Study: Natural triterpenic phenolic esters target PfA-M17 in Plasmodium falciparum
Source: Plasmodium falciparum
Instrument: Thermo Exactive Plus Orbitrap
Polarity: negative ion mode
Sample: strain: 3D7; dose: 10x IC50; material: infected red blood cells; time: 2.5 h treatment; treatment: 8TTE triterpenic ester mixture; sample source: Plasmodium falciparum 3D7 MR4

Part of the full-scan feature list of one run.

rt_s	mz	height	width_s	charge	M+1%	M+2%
1205	454.335	4.7e5	9	-	-	-
1205	351.300	4.3e5	4	-	-	-
1205	333.181	4.3e5	3	-	-	-
1205	457.326	6.2e5	54	-	-	-
1206	302.232	1.8e6	5	-	-	-
1206	434.289	8.7e5	7	-	-	-
1206	276.195	6.0e5	6	-	-	-
1206	439.271	5.5e5	5	-	-	-
1206	374.253	3.9e5	26	-	-	-
1206	321.202	3.8e5	6	-	-	-
1206	361.269	3.1e6	4	1	18	-
1206	401.256	2.8e6	5	-	-	-
1206	479.383	2.6e6	8	1	29	-
1206	461.300	1.6e6	6	1	27	-
1206	301.248	1.0e6	6	-	-	-
1206	256.191	9.8e5	8	-	-	-
1206	403.253	8.8e5	5	-	-	-
1206	430.279	8.6e5	12	-	-	-
1206	397.277	7.7e5	8	-	-	-
1206	592.430	7.2e5	4	-	-	-
1206	402.248	5.1e5	11	-	-	-
1206	337.225	4.7e5	3	-	-	-
1206	287.233	4.5e5	3	-	-	-
1206	372.229	4.3e5	8	-	-	-
1206	333.217	4.0e5	5	-	-	-
1207	398.216	6.1e5	4	-	-	-
1207	338.196	4.0e5	4	-	-	-
1207	570.446	7.2e5	9	-	-	-
1208	555.435	2.2e6	4	1	31	-
1208	636.493	1.2e6	5	1	42	-
1208	358.269	9.4e5	5	-	-	-
1208	261.196	8.8e5	6	-	-	-
1208	297.206	7.8e5	4	-	-	-
1208	579.435	3.8e5	4	-	-	-
1208	294.206	1.9e6	6	-	-	-
1208	376.230	1.4e6	4	-	-	-
1208	622.477	1.4e6	5	1	42	-
1208	465.295	1.3e6	12	-	-	-
1208	258.196	1.1e6	5	-	-	-
1208	265.191	8.9e5	6	-	-	-
1208	624.493	8.8e5	4	-	-	-
1208	430.326	8.1e5	6	-	-	-
1208	410.289	7.8e5	6	-	-	-
1208	448.305	6.5e5	5	-	-	-
1208	565.420	4.8e5	10	-	-	-
1208	568.466	4.3e5	3	-	-	-
1208	323.269	4.3e5	11	-	-	-
1208	499.373	4.3e5	4	-	-	-
1209	255.232	2.9e6	12	1	17	-
1209	375.263	2.9e6	4	1	23	-
1209	313.212	2.6e6	7	1	16	-
1209	373.233	1.8e6	7	1	20	41
1209	338.269	1.5e6	9	1	22	-
1209	346.237	1.2e6	5	-	-	-
1209	251.175	8.6e5	4	-	-	-
1209	331.227	8.3e5	4	-	-	-
1209	433.343	8.0e5	4	-	-	-
1209	541.420	7.3e5	3	-	-	-
1209	255.207	7.1e5	10	-	-	-
1209	400.232	6.1e5	5	-	-	-
1209	349.188	5.8e5	6	-	-	-
1209	626.508	5.3e5	2	-	-	-
1209	447.285	5.2e5	19	-	-	-
1209	584.425	5.1e5	3	-	-	-
1209	291.197	4.6e5	3	-	-	-
1209	550.420	4.3e5	3	-	-	-
1210	435.284	3.1e6	7	1	25	-
1210	422.289	2.8e6	4	1	24	-
1210	509.357	2.0e6	8	1	30	-
1210	378.263	1.9e6	4	1	23	-
1210	453.295	1.9e6	6	1	24	-
1210	347.232	1.7e6	7	1	20	-
1210	484.373	1.2e6	5	-	-	-
1210	640.488	1.1e6	5	1	39	-
1210	654.540	9.9e5	4	1	42	-
1210	391.259	8.3e5	26	-	-	-
1210	311.269	8.3e5	4	-	-	-
1210	429.367	7.9e5	7	-	-	-
1210	424.353	6.6e5	4	-	-	-
1210	503.393	5.7e5	4	-	-	-
1210	307.201	5.7e5	5	-	-	-
1210	460.329	5.5e5	4	-	-	-
1210	268.227	5.4e5	6	-	-	-
1210	424.305	5.1e5	7	-	-	-
1210	497.394	4.7e5	16	-	-	-
1210	286.237	4.4e5	20	-	-	-
1210	512.393	4.4e5	2	-	-	-
1210	497.357	4.1e5	17	-	-	-
1210	438.284	4.0e5	25	-	-	-
1210	405.274	1.8e6	24	1	26	-
1210	455.311	1.4e6	24	1	27	-
1210	469.435	1.3e6	11	1	33	-
1210	350.280	1.1e6	5	-	-	-
1210	330.263	7.8e5	6	-	-	-
1210	482.358	7.4e5	6	-	-	-
1210	356.279	6.6e5	5	-	-	-
1210	706.534	5.8e5	4	-	-	-
1210	306.183	5.3e5	3	-	-	-
1210	329.279	4.7e5	22	-	-	-
1210	567.435	4.5e5	8	-	-	-
1210	482.329	4.1e5	7	-	-	-
1210	357.246	3.9e5	5	-	-	-
1210	360.273	3.8e5	12	-	-	-
1210	466.298	3.8e5	7	-	-	-
1210	346.275	3.8e5	12	-	-	-
1211	390.264	1.6e6	6	-	-	-
1211	464.300	4.8e5	7	-	-	-
1211	420.321	3.8e5	3	-	-	-
1211	398.289	1.2e6	22	-	-	-
1212	429.295	4.1e6	10	1	22	-
1212	465.367	3.7e6	5	1	26	-
1212	346.201	2.7e6	6	1	23	-
1212	412.288	2.4e6	10	-	-	-
1212	412.269	2.3e6	6	1	22	-
1212	537.425	2.1e6	6	1	28	-
1212	405.251	2.0e6	7	1	19	30
1212	380.242	1.9e6	6	1	23	-
1212	277.227	1.0e6	4	-	-	-
1212	515.331	6.4e5	8	-	-	-
1212	491.287	5.2e5	9	-	-	-
1212	596.425	5.1e5	7	-	-	-
1212	328.228	4.9e5	6	-	-	-
1212	634.477	4.3e5	6	-	-	-
1212	388.224	3.9e5	4	-	-	-
1212	408.274	3.0e6	5	1	27	-
1212	401.300	2.3e6	8	1	25	-
1212	473.276	1.8e6	7	1	25	31
1212	399.256	1.2e6	10	-	-	-
1212	497.321	7.5e5	6	-	-	-
1212	459.367	7.0e5	9	-	-	-
1212	447.321	5.7e5	8	-	-	-
1212	368.290	4.6e5	6	-	-	-
1212	391.266	3.9e5	3	-	-	-
1213	302.188	2.8e6	5	1	21	32
1213	288.217	1.6e6	7	-	-	-
1213	471.378	1.2e6	9	1	32	-
1213	310.237	1.2e6	7	-	-	-
1213	593.524	4.3e5	4	-	-	-
1214	350.232	4.1e6	12	1	24	-
1214	349.248	3.9e6	7	1	21	-
1214	345.230	2.4e6	4	1	17	32
1214	410.253	1.5e6	6	1	25	-
1214	493.362	8.2e5	10	-	-	-
1214	444.306	7.2e5	6	-	-	-
1214	408.310	6.0e5	5	-	-	-
1214	362.252	5.9e5	4	-	-	-
1214	526.383	4.5e5	8	-	-	-
1214	467.383	4.1e5	20	-	-	-
1214	384.285	3.8e5	12	-	-	-
1214	496.410	3.8e5	6	-	-	-
1214	452.372	1.9e6	4	1	27	-
1214	386.289	1.3e6	5	1	19	36
1214	339.300	1.2e6	13	1	25	-
1214	462.357	5.9e5	3	-	-	-
1214	495.378	5.1e5	12	-	-	-
1214	347.209	5.0e5	4	-	-	-
1214	566.451	4.4e5	11	-	-	-
1214	319.238	3.8e5	35	-	-	-
1215	371.253	3.3e6	7	-	-	-
1215	320.222	2.0e6	10	1	21	-
1215	469.326	1.4e6	24	1	28	-
1215	267.207	1.1e6	9	-	-	-
1215	439.271	9.6e5	4	-	-	-
1215	485.394	8.4e5	4	-	-	-
1215	360.252	6.2e5	4	-	-	-
1215	387.285	2.1e6	8	1	21	-
1215	554.524	1.6e6	12	1	34	-
1215	441.404	7.1e5	8	-	-	-
1215	416.274	3.9e5	3	-	-	-
1216	272.222	8.4e5	4	-	-	-
1216	269.211	7.8e5	6	-	-	-
1216	580.430	7.6e5	5	-	-	-
1216	277.179	5.7e5	7	-	-	-
1216	349.284	4.4e5	17	-	-	-
1216	381.238	4.2e5	7	-	-	-
1216	326.305	3.0e6	36	-	-	-
1216	313.248	2.1e6	6	1	17	-
1216	437.300	1.8e6	33	1	29	-
1216	329.243	1.5e6	7	-	-	-
1216	410.301	1.2e6	6	-	-	-
1216	386.301	1.0e6	9	-	-	-
1216	349.225	4.3e5	6	-	-	-
1216	361.269	3.9e5	5	-	-	-
1217	334.237	2.7e6	9	1	20	-
1217	298.237	1.3e6	7	1	28	-
1217	391.272	9.1e5	11	1	32	-
1217	383.326	6.7e5	5	-	-	-
1217	443.383	6.3e5	12	-	-	-
1217	619.433	1.7e6	4	1	37	-
1218	433.245	1.2e6	4	-	-	-
1218	416.300	5.1e5	6	-	-	-
1218	435.242	3.8e5	2	-	-	-
1219	333.230	3.8e6	5	-	-	-
1219	416.263	2.0e6	12	1	24	-
1219	335.227	1.4e6	5	1	20	-
1219	368.198	6.7e5	4	-	-	-
1220	423.285	1.5e6	14	1	26	-
1220	466.363	1.2e6	6	1	25	-
1220	415.306	6.2e5	9	-	-	-
1220	436.268	5.2e5	9	-	-	-
1220	527.460	5.1e5	15	-	-	-
1220	420.274	4.5e5	10	-	-	-
1220	524.404	4.2e5	6	-	-	-
1220	334.285	3.7e6	6	1	22	-
1220	370.261	3.3e6	6	1	20	38
1220	340.211	2.7e6	12	1	23	-
1220	455.383	2.4e6	13	1	29	-
1220	461.300	1.7e6	9	1	33	-
1220	431.339	7.6e5	15	-	-	-
1220	377.237	4.7e5	6	-	-	-
1220	422.337	4.3e5	7	-	-	-
1220	428.319	4.0e5	34	-	-	-
1221	355.295	1.9e6	7	1	24	-
1221	465.295	1.6e6	5	1	27	-
1221	375.240	1.4e6	6	-	-	-
1221	470.394	8.1e5	7	1	30	-
1221	331.259	5.7e5	11	-	-	-
1221	437.336	2.2e6	6	1	23	-
1221	308.222	2.1e6	6	1	18	-
1221	526.456	1.6e6	14	-	-	-
1221	279.243	1.2e6	5	-	-	-
1221	364.259	9.4e5	5	-	-	-
1221	254.248	8.2e5	5	-	-	-
1221	353.316	5.6e5	7	-	-	-
1221	265.179	5.2e5	4	-	-	-
1221	442.327	5.0e5	15	-	-	-
1221	362.232	4.1e5	10	-	-	-
1222	263.164	1.2e6	11	-	-	-
1222	297.152	1.1e6	7	-	-	-
1222	395.362	8.5e5	14	1	28	-
1222	400.269	6.8e5	12	-	-	-
1222	417.295	3.8e5	22	-	-	-
1222	389.264	1.1e6	11	-	-	-
1222	320.306	8.6e5	7	-	-	-
1222	380.327	4.5e5	6	-	-	-
1223	415.352	4.9e5	9	-	-	-
1224	523.373	4.1e6	7	1	28	-
1224	568.539	1.4e6	10	1	39	-
1224	341.279	1.3e6	6	1	19	-
1224	402.303	4.6e5	6	-	-	-
1224	413.373	4.3e5	8	-	-	-
1224	450.345	2.4e6	6	-	-	-
1224	474.389	2.2e6	6	1	27	-
1224	289.154	5.0e5	4	-	-	-
1224	357.311	4.9e5	20	-	-	-
1224	454.352	4.4e5	15	-	-	-
1224	362.268	4.0e5	4	-	-	-
1225	343.295	3.3e6	5	1	21	-
1225	256.191	1.1e6	5	-	-	-
1225	404.219	8.9e5	4	-	-	-
1225	429.323	7.7e5	6	-	-	-
1225	452.342	7.5e5	6	-	-	-
1225	271.227	5.8e5	6	-	-	-
1225	431.289	5.6e5	9	-	-	-
1225	445.318	5.0e5	10	-	-	-
1225	443.266	4.3e5	10	-	-	-
1226	250.180	1.5e6	11	-	-	-
1226	373.261	1.1e6	6	1	20	30
1226	537.388	8.9e5	8	1	29	-
1226	410.373	5.3e5	6	-	-	-
1226	389.243	4.8e5	6	-	-	-
1226	407.290	3.0e6	6	1	25	-
1226	393.347	2.4e6	7	1	26	-
1226	337.285	1.2e6	7	1	22	-
1226	366.263	9.3e5	20	-	-	-
1226	377.292	7.1e5	5	-	-	-
1226	451.280	7.1e5	5	-	-	-
1226	427.235	6.3e5	5	-	-	-
1226	341.316	6.1e5	6	-	-	-
1226	475.316	5.0e5	10	-	-	-
1226	348.264	4.2e5	12	-	-	-
1227	455.420	3.4e6	9	1	30	-
1227	269.222	2.6e6	8	1	19	-
1227	481.399	1.7e6	20	1	30	-
1227	467.310	1.2e6	8	1	29	-
1227	428.263	9.1e5	7	1	26	-
1227	320.198	7.1e5	4	-	-	-
1227	387.241	6.8e5	8	-	-	-
1227	305.174	5.8e5	4	-	-	-
1227	280.227	5.1e5	5	-	-	-
1227	414.248	4.7e5	7	-	-	-
1227	436.288	4.3e5	11	-	-	-
1227	517.437	4.2e5	8	-	-	-
1227	368.279	3.8e5	9	-	-	-
1228	414.296	3.2e6	6	1	22	-
1228	262.180	1.5e6	4	1	20	-
1228	363.264	1.3e6	10	1	22	-
1228	401.256	1.1e6	7	1	19	33
1228	372.274	1.0e6	15	1	19	-
1228	371.326	1.0e6	5	-	-	-
1228	479.311	8.9e5	28	1	28	-
1228	387.248	4.2e5	5	-	-	-
1228	403.272	6.4e5	16	-	-	-
1228	447.322	4.6e5	8	-	-	-
1228	496.410	4.4e5	11	-	-	-
1228	437.373	3.9e5	5	-	-	-
1229	447.334	1.3e6	6	1	27	28
1229	447.306	6.1e5	7	-	-	-
1229	322.237	1.5e6	10	1	20	-
1229	535.373	5.5e5	6	-	-	-
1230	300.217	2.0e6	5	1	18	-
1231	346.258	3.8e6	6	1	19	-
1231	416.263	1.7e6	8	1	22	-
1231	389.279	1.5e6	6	1	23	-
1231	477.331	9.2e5	13	1	22	-
1231	492.404	7.2e5	13	1	32	-
1231	471.341	6.7e5	9	-	-	-
1231	402.284	5.6e5	10	-	-	-
1231	473.276	4.8e5	8	-	-	-
1231	480.342	4.3e5	33	-	-	-
1231	333.238	5.7e5	4	-	-	-
1232	454.327	9.3e5	7	1	24	-
1233	446.272	7.9e5	4	-	-	-
1233	491.347	6.7e5	15	-	-	-
1233	710.530	4.5e5	6	-	-	-
1233	445.275	4.2e5	4	-	-	-
1233	392.243	9.4e5	6	-	-	-
1233	461.321	6.0e5	5	-	-	-
1233	316.248	5.7e5	6	-	-	-
1233	402.265	3.8e5	4	-	-	-
1234	309.173	1.2e6	4	-	-	-
1234	694.534	8.1e5	4	1	42	-
1234	708.514	5.3e5	4	1	40	-
1234	370.258	2.5e6	6	1	20	-
1235	389.256	2.9e6	6	-	-	-
1235	383.290	2.3e6	20	1	24	-
1235	476.383	1.1e6	6	1	36	-
1235	391.253	9.1e5	5	1	22	-
1235	403.235	8.5e5	8	-	-	-
1235	440.311	8.5e5	6	-	-	-
1235	333.253	7.7e5	16	-	-	-
1235	331.238	6.7e5	6	-	-	-
1235	440.355	4.5e5	10	-	-	-
1235	261.196	4.3e5	8	-	-	-
1235	449.300	1.9e6	6	1	27	-
1235	252.159	1.5e6	5	1	18	-
1235	327.264	5.7e5	5	-	-	-
1235	417.320	3.8e5	16	-	-	-
1236	390.264	2.0e6	4	1	19	10
1236	725.576	1.1e6	4	1	44	-
1236	321.253	1.0e6	5	-	-	-
1236	476.317	4.8e5	4	-	-	-
1236	473.321	4.0e5	24	-	-	-
1236	494.394	3.8e5	20	-	-	-
1237	348.253	4.0e6	7	1	23	-
1237	439.316	3.5e6	23	1	24	-
1237	433.306	2.8e6	5	1	20	-
1237	307.238	1.8e6	5	1	19	-
1237	439.352	1.6e6	10	-	-	-
1237	724.545	1.1e6	4	1	44	-
1237	477.314	1.0e6	4	1	23	-
1237	440.300	9.2e5	5	1	21	-
1237	407.267	9.0e5	6	-	-	-
1237	459.298	9.0e5	14	-	-	-
1237	443.310	8.4e5	9	-	-	-
1237	741.572	7.5e5	3	1	45	-
1237	743.587	6.3e5	3	1	51	-
1237	432.310	5.8e5	4	-	-	-
1237	279.162	5.6e5	4	-	-	-
1237	447.358	5.0e5	13	-	-	-
1237	251.248	4.8e5	4	-	-	-
1237	363.241	4.0e5	6	-	-	-
1237	401.279	3.9e5	21	-	-	-
1237	464.299	3.9e5	7	-	-	-
1237	579.399	3.8e5	4	-	-	-
1237	361.261	3.0e6	4	1	19	32
1237	258.206	1.6e6	4	1	17	-
1237	388.224	1.5e6	4	1	23	32
1237	413.336	9.1e5	6	1	23	-
1237	388.248	5.2e5	4	-	-	-
1237	697.581	4.6e5	3	-	-	-
1237	362.245	4.4e5	4	-	-	-
1237	251.175	4.3e5	4	-	-	-
1237	653.519	3.8e5	12	-	-	-
1239	445.305	1.2e6	10	1	28	-
1239	637.477	6.6e5	4	-	-	-
1239	377.264	4.8e5	5	-	-	-
1239	656.519	4.6e5	4	-	-	-
1239	390.288	1.2e6	6	-	-	-
1239	610.513	5.0e5	4	-	-	-
1239	392.285	3.8e5	5	-	-	-
1240	414.332	4.0e6	5	1	23	-
1240	354.311	2.1e6	5	1	20	-
1240	311.167	1.9e6	8	1	17	-
1240	373.269	1.2e6	12	1	19	-
1240	636.493	5.3e5	6	-	-	-
1240	638.509	4.9e5	7	1	37	-
1240	357.238	2.8e6	5	1	17	-
1240	346.239	2.5e6	4	1	15	-
1240	390.246	1.6e6	4	-	-	-
1240	452.384	1.3e6	7	1	30	-
1240	655.487	1.2e6	4	1	33	-
1240	389.250	8.5e5	4	-	-	-
1240	569.451	4.7e5	4	-	-	-
1240	277.180	4.4e5	6	-	-	-
1240	708.550	4.1e5	4	-	-	-
1240	639.540	4.0e5	4	-	-	-
1240	420.358	3.8e5	5	-	-	-
1241	439.279	1.2e6	5	1	25	-
1242	379.259	1.8e6	5	1	22	-
